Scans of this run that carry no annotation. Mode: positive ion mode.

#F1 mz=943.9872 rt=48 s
323.8125 [7] | 398.9183 [14] | 448.8939 [10] | 576.9698 [9] | 583.9419 [13] | 750.7169 [10] | 751.0332 [5] | 751.5460 [8] | 751.7425 [5] | 943.9873 [100]

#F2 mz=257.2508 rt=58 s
97.0966 [33] | 100.9906 [31] | 121.1031 [34] | 123.1150 [35] | 135.1232 [31] | 143.1038 [43] | 167.1567 [33] | 177.1598 [72] | 197.1882 [31] | 199.1663 [34] | 219.2088 [100] | 234.0273 [34] | 255.0273 [35] | 257.2544 [76]

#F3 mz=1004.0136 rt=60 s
152.0217 [27] | 682.6784 [16] | 701.6121 [19] | 748.7279 [20] | 755.6275 [18] | 765.0560 [18] | 804.3534 [20] | 902.0093 [19] | 918.6190 [13] | 935.7272 [13] | 943.9924 [100] | 944.9643 [19] | 945.0105 [19] | 946.0155 [17]

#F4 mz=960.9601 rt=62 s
352.6796 [31] | 539.2009 [27] | 668.9623 [31] | 691.5634 [43] | 714.1622 [35] | 716.4778 [34] | 733.7456 [26] | 852.4911 [45] | 866.9051 [35] | 876.9312 [30] | 944.0074 [28] | 944.5150 [27] | 958.0322 [30] | 960.9709 [100]

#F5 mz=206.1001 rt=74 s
76.9550 [31] | 91.0510 [24] | 118.0728 [17] | 132.0817 [28] | 141.0492 [19] | 143.0709 [35] | 144.0839 [24] | 146.0607 [50] | 159.0909 [28] | 176.8921 [33] | 187.0233 [25] | 188.0718 [100] | 189.0691 [22] | 193.0428 [28]

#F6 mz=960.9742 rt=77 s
164.9250 [44] | 351.2269 [36] | 400.1595 [32] | 448.9108 [31] | 643.0417 [40] | 699.2205 [44] | 730.7938 [36] | 757.8612 [52] | 817.6957 [47] | 921.2568 [28] | 943.9764 [53] | 948.8932 [37] | 957.9886 [35] | 960.9741 [100]

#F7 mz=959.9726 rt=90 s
141.9040 [45] | 532.8378 [23] | 552.8839 [30] | 636.5383 [27] | 654.4231 [31] | 677.3386 [23] | 677.9447 [22] | 696.6922 [20] | 705.3608 [19] | 710.0837 [19] | 744.6552 [40] | 758.9529 [27] | 958.2794 [30] | 959.9646 [100]

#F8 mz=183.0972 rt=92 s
97.9653 [30] | 101.9409 [22] | 114.9556 [22] | 125.9937 [26] | 128.9373 [38] | 133.0283 [34] | 141.9586 [50] | 147.9489 [19] | 156.1451 [33] | 159.9704 [37] | 161.9684 [33] | 164.0546 [22] | 181.0700 [19] | 183.0980 [100]

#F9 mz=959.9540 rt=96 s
140.9595 [81] | 177.0088 [74] | 279.2328 [90] | 367.2433 [71] | 456.2020 [79] | 565.0329 [83] | 680.6106 [100] | 693.1293 [100] | 708.9647 [86] | 745.4479 [100] | 790.6172 [83] | 801.7424 [93] | 842.9645 [76] | 863.5507 [76]

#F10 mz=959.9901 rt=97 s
176.0224 [64] | 300.2095 [64] | 333.1624 [76] | 476.1617 [42] | 501.9163 [71] | 535.9431 [100] | 580.4701 [58] | 695.1901 [73] | 727.7252 [80] | 779.4531 [87] | 839.1202 [78] | 907.8171 [62] | 943.9891 [47] | 946.1490 [56]

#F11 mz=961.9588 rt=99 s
249.0585 [27] | 587.9359 [38] | 636.9193 [25] | 665.3122 [13] | 671.8995 [27] | 719.9179 [21] | 726.2867 [32] | 812.5477 [18] | 825.9977 [14] | 838.9758 [15] | 858.9943 [16] | 958.9932 [19] | 959.9611 [100] | 961.9681 [20]

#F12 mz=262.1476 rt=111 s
105.0713 [30] | 132.0985 [100] | 133.1050 [20] | 198.1143 [27] | 203.0584 [9] | 203.8136 [23] | 216.0597 [23] | 219.9445 [36] | 220.0656 [25] | 222.0364 [23] | 236.9072 [33] | 244.1127 [46] | 245.0824 [21] | 247.1275 [19]

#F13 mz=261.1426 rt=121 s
98.9369 [39] | 130.0493 [40] | 132.0338 [45] | 132.1053 [50] | 172.0524 [47] | 181.0672 [40] | 187.0752 [40] | 190.9965 [49] | 198.1150 [63] | 228.7682 [40] | 243.1282 [44] | 244.1161 [67] | 245.1134 [40] | 261.1422 [100]

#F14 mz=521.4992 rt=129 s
193.0763 [73] | 215.1363 [80] | 274.9889 [80] | 283.1579 [75] | 321.9603 [65] | 335.1090 [67] | 347.1623 [92] | 455.1317 [65] | 480.4693 [73] | 491.5016 [82] | 498.9800 [55] | 506.2198 [100] | 507.5058 [76] | 519.2168 [78]

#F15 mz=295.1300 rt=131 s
120.0805 [51] | 136.0793 [30] | 149.1302 [29] | 154.1050 [30] | 166.0850 [100] | 228.0675 [30] | 230.0586 [31] | 233.0984 [48] | 242.1839 [41] | 249.1717 [32] | 257.2431 [49] | 264.0951 [34] | 281.1852 [31] | 293.2062 [64]

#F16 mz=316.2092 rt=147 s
102.0881 [51] | 116.0680 [41] | 128.1115 [54] | 187.0998 [30] | 197.0205 [36] | 201.1091 [43] | 209.1415 [42] | 215.1333 [48] | 225.1523 [40] | 230.0647 [50] | 241.1135 [29] | 242.0663 [31] | 255.1278 [41] | 316.2106 [100]

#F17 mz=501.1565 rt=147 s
184.0145 [16] | 281.1786 [14] | 290.2312 [14] | 299.1622 [14] | 301.0862 [16] | 328.0239 [16] | 342.1150 [18] | 375.2235 [19] | 385.1932 [20] | 420.6776 [22] | 441.3110 [17] | 461.2749 [14] | 478.2270 [22] | 501.1514 [100]

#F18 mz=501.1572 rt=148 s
166.0798 [20] | 196.0383 [22] | 261.8647 [18] | 316.1342 [19] | 344.8852 [21] | 353.2218 [25] | 355.2184 [20] | 358.0862 [23] | 401.1956 [19] | 438.1848 [24] | 454.7196 [29] | 469.2554 [21] | 498.5021 [24] | 501.1570 [100]

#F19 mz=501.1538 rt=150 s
252.0547 [14] | 284.1399 [17] | 286.1699 [16] | 301.1449 [14] | 344.9888 [17] | 347.1844 [18] | 383.1608 [16] | 440.1703 [19] | 441.3026 [15] | 442.2104 [15] | 458.7307 [23] | 486.2867 [15] | 499.5294 [23] | 501.1592 [100]

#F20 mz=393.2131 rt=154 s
89.9229 [46] | 207.1148 [72] | 209.0240 [59] | 240.0520 [63] | 247.1187 [97] | 259.0676 [46] | 267.1512 [65] | 277.1090 [100] | 279.1071 [65] | 321.2007 [51] | 347.0628 [51] | 350.1210 [71] | 369.7276 [66] | 374.1665 [66]

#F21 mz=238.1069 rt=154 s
109.0979 [78] | 120.0822 [44] | 124.1221 [46] | 134.1512 [35] | 155.1002 [35] | 159.0638 [31] | 166.0905 [23] | 177.0992 [39] | 178.9182 [27] | 181.0452 [100] | 209.9487 [30] | 213.9676 [27] | 222.9869 [28] | 236.1395 [14]

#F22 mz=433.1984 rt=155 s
136.0736 [23] | 151.0298 [23] | 153.0643 [21] | 212.1170 [20] | 216.1273 [21] | 320.1490 [24] | 363.1818 [20] | 379.7290 [22] | 425.1806 [27] | 426.1867 [27] | 431.1553 [21] | 431.2055 [21] | 431.2927 [21] | 433.2038 [100]

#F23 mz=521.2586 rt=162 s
159.0687 [30] | 210.1532 [32] | 261.1119 [38] | 272.8807 [32] | 288.1938 [33] | 399.0701 [35] | 409.2329 [35] | 412.7149 [40] | 415.2175 [33] | 446.7088 [32] | 475.6716 [38] | 489.9807 [29] | 514.7595 [41] | 521.2576 [100]

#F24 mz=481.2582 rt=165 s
129.1046 [34] | 146.0521 [37] | 177.0511 [33] | 187.1107 [44] | 195.0280 [44] | 211.0310 [40] | 232.1311 [41] | 241.0586 [67] | 264.1274 [40] | 267.1583 [47] | 418.1707 [32] | 442.2312 [41] | 443.7728 [36] | 481.2556 [100]

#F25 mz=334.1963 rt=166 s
102.0575 [33] | 147.0280 [33] | 160.1334 [100] | 173.1299 [35] | 175.0785 [54] | 201.1656 [31] | 243.1514 [31] | 245.1355 [45] | 247.1650 [37] | 251.0793 [44] | 287.1277 [35] | 316.1804 [62] | 320.0988 [32] | 327.8546 [33]

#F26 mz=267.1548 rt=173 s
90.9752 [28] | 131.0864 [25] | 152.1347 [25] | 157.0642 [33] | 161.1184 [36] | 187.0758 [30] | 187.9802 [28] | 208.1008 [25] | 219.0963 [26] | 231.9190 [33] | 249.1130 [49] | 250.1069 [28] | 265.1430 [27] | 267.1568 [100]

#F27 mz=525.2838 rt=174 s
164.9148 [22] | 219.1011 [37] | 231.1194 [21] | 238.0750 [21] | 304.1224 [23] | 307.1088 [22] | 322.1708 [26] | 327.1664 [21] | 372.1032 [29] | 426.1941 [30] | 494.2585 [26] | 523.2195 [33] | 523.2665 [32] | 525.2883 [100]

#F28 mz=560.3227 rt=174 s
157.1016 [76] | 173.0067 [69] | 188.0647 [67] | 203.0697 [57] | 207.9257 [61] | 265.1537 [60] | 409.2404 [83] | 421.0245 [80] | 448.2071 [61] | 473.9233 [67] | 514.4970 [100] | 533.1912 [73] | 545.2908 [61] | 557.3101 [61]

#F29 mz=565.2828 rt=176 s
133.0605 [20] | 236.1238 [21] | 283.1546 [20] | 296.8741 [21] | 336.2103 [18] | 492.4730 [29] | 494.2369 [20] | 495.5696 [27] | 521.7142 [21] | 551.7333 [20] | 558.0532 [28] | 562.2408 [28] | 563.1738 [19] | 565.2849 [100]

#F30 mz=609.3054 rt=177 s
249.0745 [7] | 295.1927 [8] | 298.1512 [7] | 314.9070 [9] | 383.1416 [7] | 483.1802 [9] | 497.2281 [6] | 499.2806 [6] | 567.4963 [6] | 593.2718 [7] | 600.7316 [10] | 603.2905 [6] | 607.1390 [7] | 609.3069 [100]

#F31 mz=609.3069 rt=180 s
255.0335 [5] | 289.1606 [5] | 295.1444 [5] | 434.2356 [6] | 476.3570 [5] | 528.8661 [6] | 542.1906 [5] | 551.7794 [7] | 560.3305 [6] | 606.5302 [8] | 607.3295 [5] | 607.7023 [7] | 607.7808 [5] | 609.3028 [100]

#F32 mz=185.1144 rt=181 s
97.9732 [14] | 118.0296 [17] | 125.0259 [14] | 145.1035 [10] | 165.0912 [11] | 166.1337 [11] | 168.1587 [12] | 185.1148 [100]

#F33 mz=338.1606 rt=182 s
118.0837 [31] | 120.0033 [34] | 123.0774 [25] | 145.8477 [26] | 148.1086 [34] | 235.0909 [26] | 288.1326 [37] | 305.0567 [28] | 310.1391 [29] | 313.8232 [33] | 319.1698 [29] | 329.1276 [34] | 335.1852 [26] | 338.1627 [100]

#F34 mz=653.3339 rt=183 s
209.0867 [7] | 230.1189 [8] | 333.0861 [7] | 345.1476 [8] | 383.1294 [7] | 503.5540 [7] | 552.3593 [8] | 554.7897 [7] | 595.2603 [8] | 608.8559 [7] | 647.3138 [9] | 650.3086 [14] | 651.1172 [11] | 653.3341 [100]

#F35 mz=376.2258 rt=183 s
96.0423 [29] | 172.1099 [30] | 217.1346 [100] | 218.1376 [50] | 235.1032 [30] | 237.0450 [30] | 245.1311 [71] | 261.1566 [34] | 265.0953 [30] | 265.1212 [37] | 347.2288 [33] | 360.8824 [39] | 374.1600 [54] | 376.2235 [40]

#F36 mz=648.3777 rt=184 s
321.0357 [65] | 393.2029 [52] | 520.7685 [62] | 571.2046 [54] | 591.8273 [55] | 595.5857 [65] | 611.3926 [52] | 611.9587 [74] | 631.3487 [100] | 632.3536 [54] | 638.3166 [57] | 646.3167 [77] | 646.6051 [62] | 648.3804 [80]

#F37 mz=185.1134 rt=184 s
95.9916 [20] | 111.0606 [10] | 123.0377 [16] | 127.0889 [18] | 142.9562 [17] | 155.0056 [15] | 163.0797 [18] | 163.1153 [21] | 183.0976 [5] | 185.1149 [100]

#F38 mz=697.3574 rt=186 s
174.9861 [9] | 223.1052 [12] | 267.1765 [11] | 271.1143 [9] | 411.1066 [10] | 558.3064 [9] | 568.6909 [10] | 585.8289 [9] | 614.9657 [9] | 634.3401 [9] | 661.3703 [11] | 688.6509 [9] | 690.6790 [10] | 697.3620 [100]

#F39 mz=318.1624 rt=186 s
122.1056 [17] | 125.0927 [19] | 188.1083 [17] | 206.9424 [17] | 217.1111 [16] | 217.9536 [17] | 233.1298 [15] | 256.2364 [16] | 262.0547 [17] | 263.0803 [20] | 289.1030 [23] | 295.1991 [20] | 301.0514 [24] | 318.1605 [100]

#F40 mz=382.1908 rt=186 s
116.0722 [34] | 194.1201 [43] | 197.0567 [42] | 215.0281 [38] | 221.1297 [37] | 241.0693 [37] | 244.1266 [36] | 249.1150 [27] | 261.2016 [41] | 271.1013 [36] | 299.0828 [29] | 303.1790 [33] | 333.1732 [36] | 382.1866 [100]

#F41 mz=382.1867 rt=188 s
127.0840 [20] | 140.8909 [23] | 222.0956 [23] | 241.0670 [19] | 277.0504 [19] | 283.1375 [20] | 285.8163 [21] | 288.1562 [22] | 322.1422 [26] | 328.1823 [21] | 363.8944 [24] | 371.7039 [21] | 379.1892 [27] | 382.1854 [100]

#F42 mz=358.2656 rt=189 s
109.0374 [31] | 129.0504 [39] | 159.0670 [38] | 197.0540 [32] | 199.1822 [100] | 227.1693 [67] | 229.1177 [41] | 245.1759 [83] | 250.1592 [43] | 255.0114 [34] | 281.1285 [36] | 325.9113 [41] | 328.2077 [41] | 341.2026 [34]

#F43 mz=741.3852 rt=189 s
90.9315 [23] | 252.0641 [25] | 382.0784 [26] | 459.1570 [27] | 519.1576 [32] | 522.1913 [25] | 621.1014 [31] | 686.7880 [25] | 733.0559 [33] | 737.6975 [26] | 738.3301 [25] | 739.1849 [28] | 739.3797 [23] | 741.3832 [100]

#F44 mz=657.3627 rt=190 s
161.0376 [13] | 194.1147 [10] | 213.0860 [10] | 267.1377 [11] | 300.1406 [11] | 413.7260 [10] | 497.0768 [10] | 547.1284 [13] | 556.3005 [12] | 559.3937 [11] | 609.1411 [12] | 653.4253 [10] | 655.3277 [12] | 657.3639 [100]

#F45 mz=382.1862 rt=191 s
205.1056 [5] | 210.0491 [4] | 230.1160 [4] | 246.0898 [5] | 248.1448 [6] | 251.0224 [4] | 321.6816 [6] | 323.1540 [5] | 341.1401 [4] | 365.1562 [5] | 367.1671 [4] | 371.1995 [4] | 375.6862 [5] | 382.1871 [100]

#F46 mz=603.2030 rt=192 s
129.1023 [20] | 177.0829 [19] | 253.0984 [17] | 319.1059 [18] | 319.1379 [20] | 386.0060 [21] | 437.1313 [19] | 444.2047 [21] | 529.9517 [19] | 531.6437 [23] | 569.4936 [22] | 598.3187 [24] | 600.8820 [26] | 603.2053 [100]

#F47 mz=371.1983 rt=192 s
119.0807 [60] | 133.1063 [86] | 137.1015 [62] | 150.1040 [65] | 153.0887 [70] | 176.1545 [78] | 186.1213 [75] | 192.9960 [76] | 200.1364 [67] | 209.1498 [73] | 230.1092 [100] | 241.0578 [62] | 248.0921 [78] | 306.1563 [60]

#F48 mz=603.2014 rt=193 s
164.8943 [11] | 241.0731 [10] | 339.1430 [9] | 410.6749 [10] | 440.1532 [10] | 441.1448 [9] | 458.2488 [9] | 460.7702 [9] | 514.7090 [10] | 517.2634 [9] | 526.3151 [11] | 538.0875 [11] | 600.5795 [13] | 603.2075 [100]

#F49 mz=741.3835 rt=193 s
110.0685 [12] | 313.1607 [12] | 460.8258 [11] | 500.2899 [11] | 549.1783 [11] | 594.0807 [13] | 622.6545 [15] | 671.8324 [12] | 681.4412 [23] | 683.4846 [14] | 696.3342 [17] | 703.9599 [12] | 737.7078 [13] | 741.3893 [100]

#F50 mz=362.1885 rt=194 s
120.0873 [21] | 178.0880 [16] | 194.1145 [16] | 217.1051 [15] | 226.9595 [17] | 254.1442 [17] | 254.1823 [17] | 259.1982 [22] | 267.2122 [19] | 337.1739 [20] | 342.8734 [18] | 345.1536 [17] | 360.1620 [20] | 362.1898 [100]

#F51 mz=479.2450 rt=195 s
125.0615 [26] | 207.0425 [28] | 235.1183 [30] | 237.0908 [35] | 245.0728 [30] | 349.1560 [28] | 385.2006 [31] | 421.1631 [28] | 442.5406 [34] | 462.2324 [26] | 472.8880 [26] | 476.5088 [33] | 477.4912 [30] | 479.2388 [100]

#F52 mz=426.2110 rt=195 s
141.9560 [32] | 241.0670 [59] | 265.1373 [29] | 367.1820 [38] | 380.7370 [40] | 408.7008 [49] | 408.7934 [29] | 409.7315 [29] | 415.2167 [38] | 421.7923 [29] | 421.9967 [30] | 423.1628 [28] | 423.2692 [28] | 426.2138 [100]

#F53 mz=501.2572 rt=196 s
206.1158 [11] | 255.0589 [11] | 257.0654 [12] | 273.1796 [11] | 331.1853 [11] | 336.6991 [13] | 437.2185 [13] | 464.2415 [11] | 482.2668 [11] | 485.5667 [16] | 490.2702 [15] | 496.5752 [15] | 499.1907 [21] | 501.2562 [100]

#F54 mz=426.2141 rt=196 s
203.1462 [21] | 237.1185 [17] | 241.0700 [16] | 245.0635 [23] | 249.1118 [20] | 254.1411 [24] | 274.1377 [18] | 279.1495 [15] | 343.2237 [16] | 357.9505 [28] | 415.7239 [17] | 416.2314 [22] | 416.7350 [17] | 426.2176 [100]

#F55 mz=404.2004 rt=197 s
105.0672 [16] | 174.9572 [23] | 189.0842 [17] | 205.0799 [14] | 291.1541 [16] | 293.2021 [20] | 312.3688 [15] | 315.1610 [15] | 344.2127 [15] | 376.2148 [20] | 385.1696 [15] | 397.1118 [15] | 399.8293 [18] | 404.2001 [100]

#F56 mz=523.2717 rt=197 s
219.1276 [28] | 239.1395 [26] | 316.6928 [33] | 343.1022 [30] | 426.2557 [28] | 470.2130 [31] | 480.2747 [39] | 480.4840 [28] | 490.4649 [42] | 499.6092 [35] | 502.9557 [33] | 512.2828 [29] | 513.7659 [29] | 523.2681 [100]

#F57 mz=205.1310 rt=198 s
107.0451 [10] | 113.0811 [10] | 122.0241 [12] | 122.9603 [12] | 125.9857 [15] | 139.0706 [19] | 143.9925 [16] | 145.9221 [11] | 151.0074 [13] | 178.1176 [35] | 187.0941 [16] | 188.9226 [10] | 196.1217 [13] | 205.1298 [100]

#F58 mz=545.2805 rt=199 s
199.0964 [65] | 267.0528 [73] | 283.1105 [69] | 414.2399 [69] | 436.2326 [89] | 498.1483 [70] | 507.0388 [82] | 526.3104 [85] | 534.3082 [66] | 534.7914 [69] | 542.6955 [100] | 542.7372 [70] | 542.7923 [77] | 543.3506 [94]

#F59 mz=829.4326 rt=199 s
261.1114 [20] | 283.0067 [19] | 301.2205 [23] | 305.1608 [20] | 347.1952 [22] | 473.1433 [29] | 627.8599 [21] | 654.9670 [25] | 669.0905 [29] | 671.2339 [22] | 764.6428 [29] | 826.3656 [20] | 827.4796 [28] | 829.4285 [100]

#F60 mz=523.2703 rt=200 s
133.0832 [12] | 134.0862 [16] | 197.9600 [13] | 221.1295 [14] | 233.0840 [20] | 323.2144 [16] | 377.1801 [12] | 473.9618 [15] | 490.2264 [12] | 497.7775 [13] | 498.9905 [19] | 507.5094 [12] | 521.5223 [17] | 523.2717 [100]

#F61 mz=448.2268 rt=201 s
164.0774 [12] | 217.1110 [10] | 232.1461 [12] | 241.1348 [12] | 250.1652 [12] | 288.1628 [13] | 339.9167 [10] | 347.9521 [14] | 437.2377 [21] | 437.7364 [12] | 439.2682 [17] | 445.2830 [10] | 446.3672 [11] | 448.2277 [100]

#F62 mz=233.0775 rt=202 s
136.1220 [100] | 143.1203 [86] | 147.0809 [43] | 181.1502 [100] | 186.9934 [51] | 189.1251 [76] | 200.0884 [86] | 211.0915 [92] | 218.9507 [88] | 223.0991 [24] | 230.7925 [53] | 231.0980 [78]

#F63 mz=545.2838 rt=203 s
143.1847 [39] | 283.1910 [36] | 316.1899 [42] | 347.7258 [36] | 481.9814 [37] | 489.4734 [36] | 511.6521 [38] | 514.2350 [37] | 534.2946 [41] | 539.6907 [45] | 542.0468 [41] | 542.2460 [37] | 543.7070 [41] | 545.2842 [100]

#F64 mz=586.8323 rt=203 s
332.1749 [63] | 382.1638 [61] | 420.9672 [61] | 430.7545 [60] | 449.2271 [84] | 466.7751 [59] | 567.3095 [76] | 575.8469 [71] | 578.3143 [100] | 582.9564 [83] | 583.7592 [64] | 583.9949 [60] | 584.5261 [71] | 585.0390 [67]

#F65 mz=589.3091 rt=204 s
115.0496 [15] | 349.1674 [14] | 373.1136 [15] | 429.8464 [16] | 480.9902 [16] | 545.3140 [15] | 545.6395 [15] | 563.9074 [17] | 578.3149 [16] | 584.2692 [18] | 586.0227 [15] | 586.3004 [16] | 586.4169 [15] | 589.3085 [100]

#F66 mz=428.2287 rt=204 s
139.0496 [26] | 201.1259 [20] | 225.0865 [20] | 241.1597 [24] | 265.1245 [16] | 300.1508 [24] | 345.0995 [21] | 352.2088 [28] | 373.1943 [17] | 423.8389 [38] | 426.3132 [17] | 426.3502 [19] | 426.7144 [17] | 428.2273 [100]

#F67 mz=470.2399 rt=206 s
145.0149 [19] | 191.0929 [25] | 211.0715 [21] | 253.8685 [22] | 307.1618 [33] | 341.1218 [20] | 387.1018 [23] | 393.2465 [21] | 422.1403 [32] | 431.1515 [20] | 440.0575 [20] | 459.2509 [23] | 464.2633 [28] | 470.2387 [100]

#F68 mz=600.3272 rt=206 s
156.9420 [62] | 251.1675 [62] | 415.2293 [68] | 437.2355 [62] | 529.3105 [90] | 547.2820 [95] | 572.6089 [73] | 578.2953 [59] | 596.0767 [71] | 597.3136 [100] | 597.6337 [73] | 597.7251 [74] | 598.3432 [65] | 600.3342 [99]

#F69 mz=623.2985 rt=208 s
125.0283 [56] | 201.1233 [46] | 213.0977 [54] | 265.1345 [49] | 373.2446 [48] | 437.2357 [47] | 538.2913 [50] | 576.9514 [54] | 581.0413 [50] | 589.3085 [100] | 589.8200 [73] | 619.5997 [54] | 620.3579 [51] | 620.5016 [55]

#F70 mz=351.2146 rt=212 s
109.0269 [33] | 110.0685 [39] | 117.0736 [27] | 170.1545 [43] | 216.9263 [30] | 235.1031 [30] | 261.0793 [36] | 289.1368 [31] | 290.2310 [30] | 323.7910 [36] | 349.1714 [38] | 349.1983 [40] | 349.2566 [30] | 351.2140 [100]

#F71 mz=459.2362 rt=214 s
237.9409 [15] | 259.1056 [11] | 321.1109 [9] | 352.1157 [10] | 417.2598 [11] | 433.2454 [12] | 436.1377 [12] | 439.2397 [11] | 452.2193 [10] | 456.2915 [12] | 456.8734 [11] | 457.2214 [27] | 457.2560 [11] | 459.2401 [100]

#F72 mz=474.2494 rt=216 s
98.0324 [11] | 146.9870 [13] | 195.1227 [12] | 205.0858 [14] | 243.1235 [12] | 339.0739 [16] | 356.9802 [12] | 358.2297 [16] | 463.0723 [16] | 466.9349 [18] | 471.8926 [14] | 472.2489 [16] | 472.5643 [11] | 474.2500 [100]

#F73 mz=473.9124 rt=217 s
177.0434 [17] | 186.0886 [17] | 278.1831 [18] | 337.9790 [22] | 348.1867 [27] | 393.2034 [22] | 424.1344 [17] | 437.2358 [22] | 459.9382 [30] | 463.2564 [18] | 471.9086 [29] | 472.2509 [22] | 472.3826 [24] | 473.9143 [100]

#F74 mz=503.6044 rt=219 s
101.9450 [15] | 121.0195 [15] | 252.1465 [14] | 277.1450 [16] | 478.8891 [17] | 479.2376 [18] | 484.1606 [16] | 499.5874 [17] | 500.5666 [16] | 501.2480 [15] | 501.2751 [17] | 501.7651 [18] | 502.0059 [15] | 503.6014 [100]

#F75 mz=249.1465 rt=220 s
135.0538 [31] | 205.0800 [27] | 209.0840 [29] | 247.0953 [35] | 249.1484 [100]

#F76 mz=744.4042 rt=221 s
250.0554 [52] | 375.2108 [65] | 436.2415 [55] | 441.1313 [47] | 521.2368 [50] | 576.5833 [46] | 607.1829 [47] | 623.8476 [57] | 698.3584 [68] | 728.4023 [53] | 741.3837 [46] | 741.8607 [100] | 742.6885 [54] | 744.4106 [96]

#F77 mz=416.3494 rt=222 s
107.9614 [10] | 193.7682 [10] | 203.9756 [12] | 235.1002 [8] | 274.6950 [9] | 288.9204 [14] | 302.2165 [10] | 360.1683 [9] | 361.1888 [9] | 379.1817 [10] | 412.2295 [10] | 414.1998 [9] | 414.2495 [10] | 416.3517 [100]

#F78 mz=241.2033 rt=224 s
148.9795 [57] | 155.1395 [57] | 160.9694 [40] | 187.2005 [11] | 197.0037 [40] | 201.1824 [58] | 205.1997 [53] | 223.2064 [64] | 239.0657 [62] | 239.0934 [100] | 239.1365 [70]

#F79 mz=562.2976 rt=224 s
128.9554 [50] | 133.0879 [49] | 168.1123 [48] | 188.0757 [38] | 203.1265 [44] | 204.2371 [41] | 223.2718 [42] | 309.0501 [55] | 341.0923 [41] | 410.8889 [48] | 445.2667 [42] | 517.9338 [100] | 529.7822 [40] | 559.9492 [45]

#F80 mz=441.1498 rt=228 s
119.0806 [31] | 164.9198 [37] | 167.0661 [28] | 174.1078 [30] | 195.1307 [41] | 223.1437 [30] | 252.0386 [30] | 277.2009 [27] | 279.1261 [36] | 327.1625 [26] | 348.1526 [34] | 414.1062 [28] | 438.9680 [28] | 441.1562 [100]

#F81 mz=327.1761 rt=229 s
97.9181 [22] | 131.0728 [21] | 165.0990 [15] | 181.1504 [17] | 183.1004 [17] | 242.2428 [19] | 244.1455 [18] | 267.1540 [17] | 267.2614 [22] | 279.1531 [19] | 285.2822 [18] | 295.1104 [22] | 325.1523 [19] | 327.1750 [100]

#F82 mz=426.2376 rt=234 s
133.1001 [76] | 187.0808 [82] | 208.0866 [93] | 227.1248 [84] | 269.9263 [84] | 312.1229 [100] | 318.9639 [73] | 323.2329 [69] | 341.9127 [85] | 365.3428 [95] | 382.2226 [95] | 423.7122 [80] | 424.2900 [67] | 424.3163 [93]

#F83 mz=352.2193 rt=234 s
158.0961 [75] | 178.9791 [70] | 181.0888 [100] | 211.1323 [91] | 218.0890 [84] | 241.0734 [61] | 287.1911 [71] | 291.1883 [59] | 307.2649 [66] | 309.1692 [71] | 327.1666 [50] | 348.3983 [89] | 350.2620 [82] | 352.2201 [66]

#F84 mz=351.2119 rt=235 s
157.9660 [11] | 189.1253 [12] | 217.1640 [9] | 239.9066 [10] | 286.1800 [9] | 293.1818 [9] | 308.2739 [11] | 310.0341 [12] | 314.7444 [9] | 318.0900 [9] | 321.8995 [12] | 349.1947 [17] | 349.2941 [10] | 351.2150 [100]

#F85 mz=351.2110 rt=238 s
144.0770 [19] | 175.0759 [20] | 225.0121 [18] | 228.0406 [19] | 231.0923 [18] | 245.1947 [17] | 282.1741 [25] | 296.0344 [19] | 301.0897 [22] | 304.8832 [18] | 333.1663 [19] | 346.1507 [17] | 349.1961 [28] | 351.2151 [100]

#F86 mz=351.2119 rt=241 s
194.0868 [14] | 225.1043 [19] | 226.1567 [18] | 249.0929 [23] | 261.1147 [21] | 269.2005 [19] | 281.9731 [20] | 287.0760 [20] | 289.1774 [19] | 331.1780 [14] | 347.0246 [16] | 349.1672 [19] | 349.1970 [15] | 351.2169 [100]

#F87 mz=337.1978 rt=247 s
134.0725 [23] | 156.9470 [19] | 188.0975 [8] | 207.1057 [22] | 234.1907 [30] | 238.8257 [25] | 306.2399 [18] | 312.1931 [25] | 315.1116 [42] | 315.1399 [12] | 317.2066 [18] | 335.1783 [29] | 335.2291 [51] | 337.1954 [100]

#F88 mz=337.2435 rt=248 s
118.9765 [17] | 138.0563 [22] | 212.2022 [17] | 224.9135 [24] | 225.1016 [19] | 277.1448 [16] | 280.2379 [18] | 296.0069 [20] | 299.1587 [15] | 313.1996 [16] | 317.1323 [24] | 323.1755 [20] | 335.1854 [18] | 337.2439 [100]

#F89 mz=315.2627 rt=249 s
110.0499 [4] | 116.9489 [4] | 172.9388 [4] | 180.0805 [4] | 190.9420 [4] | 199.0821 [4] | 207.9540 [5] | 210.2195 [5] | 212.2007 [100] | 213.2071 [18] | 269.0670 [5] | 278.2527 [4] | 313.1630 [19] | 315.2654 [19]

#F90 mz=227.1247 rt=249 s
97.1025 [12] | 123.1261 [14] | 127.1139 [13] | 128.9736 [12] | 184.9905 [13] | 186.0994 [13] | 188.9338 [13] | 191.1927 [12] | 192.1868 [13] | 193.2146 [11] | 201.2108 [13] | 209.1848 [11] | 224.1501 [11] | 227.1246 [100]

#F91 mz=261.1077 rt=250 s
107.1008 [3] | 131.1116 [19] | 198.9669 [13] | 223.0697 [19] | 226.0762 [23] | 239.8142 [14] | 251.0352 [22] | 259.1408 [14] | 259.2081 [31] | 261.1080 [100]

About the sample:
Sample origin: Homo sapiens
MS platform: maXis
Preparation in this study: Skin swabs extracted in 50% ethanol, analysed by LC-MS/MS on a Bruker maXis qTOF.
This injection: time: day 7; material: facial skin swab
Study: 3D molecular analysis of skin surface Time Course -man-Face. MS/MS Data
